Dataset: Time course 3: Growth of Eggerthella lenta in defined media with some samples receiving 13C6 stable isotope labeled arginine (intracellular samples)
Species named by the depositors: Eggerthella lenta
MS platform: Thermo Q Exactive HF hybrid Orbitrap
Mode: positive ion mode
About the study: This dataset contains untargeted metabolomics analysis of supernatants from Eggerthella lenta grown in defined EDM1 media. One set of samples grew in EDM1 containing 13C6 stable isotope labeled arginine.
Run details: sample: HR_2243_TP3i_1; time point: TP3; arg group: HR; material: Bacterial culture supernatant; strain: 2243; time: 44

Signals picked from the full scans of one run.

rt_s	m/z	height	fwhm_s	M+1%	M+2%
489	198.1769	2.4e5	26	-	-
489	184.9854	1.5e5	44	-	-
489	124.0871	1.4e5	55	-	-
489	86.0601	1.2e5	18	-	-
489	231.1109	1.1e5	5	-	-
489	140.9618	4.2e4	29	-	-
489	119.0856	5.8e4	6	-	-
489	128.0820	4.1e4	27	-	-
490	129.1023	1.8e5	7	-	-
491	241.1005	4.8e5	9	14	-
491	114.0915	3.4e5	78	-	-
491	189.1237	2.7e5	3	-	-
491	293.1184	2.3e5	3	-	-
491	129.0660	1.4e5	7	-	-
491	214.2115	4.8e4	9	-	-
491	87.0918	4.4e5	4	-	-
491	164.0296	3.6e5	8	-	-
491	121.0626	2.6e5	4	-	-
491	146.0273	1.7e5	4	-	-
491	214.1158	1.6e5	7	-	-
491	249.0170	1.4e5	5	-	-
491	163.0538	1.1e5	5	-	-
491	143.0511	1.1e5	4	-	-
491	183.1075	1.0e5	6	-	-
491	77.0374	8.7e4	13	-	-
491	74.0596	8.6e4	2	-	-
491	205.0889	8.6e4	6	-	-
491	132.0657	7.1e4	9	-	-
491	198.1950	6.8e4	12	-	-
491	156.0770	6.2e4	6	-	-
491	303.1571	6.1e4	2	-	-
491	95.0605	5.5e4	7	-	-
491	119.6967	5.3e4	3	-	-
491	159.0267	5.0e4	49	-	-
491	103.0537	5.0e4	12	-	-
491	120.4358	4.5e4	4	-	-
492	304.0360	6.2e5	3	15	-
492	175.1192	5.7e5	6	7	-
492	180.1247	4.4e5	3	-	-
492	84.0445	3.7e5	4	-	-
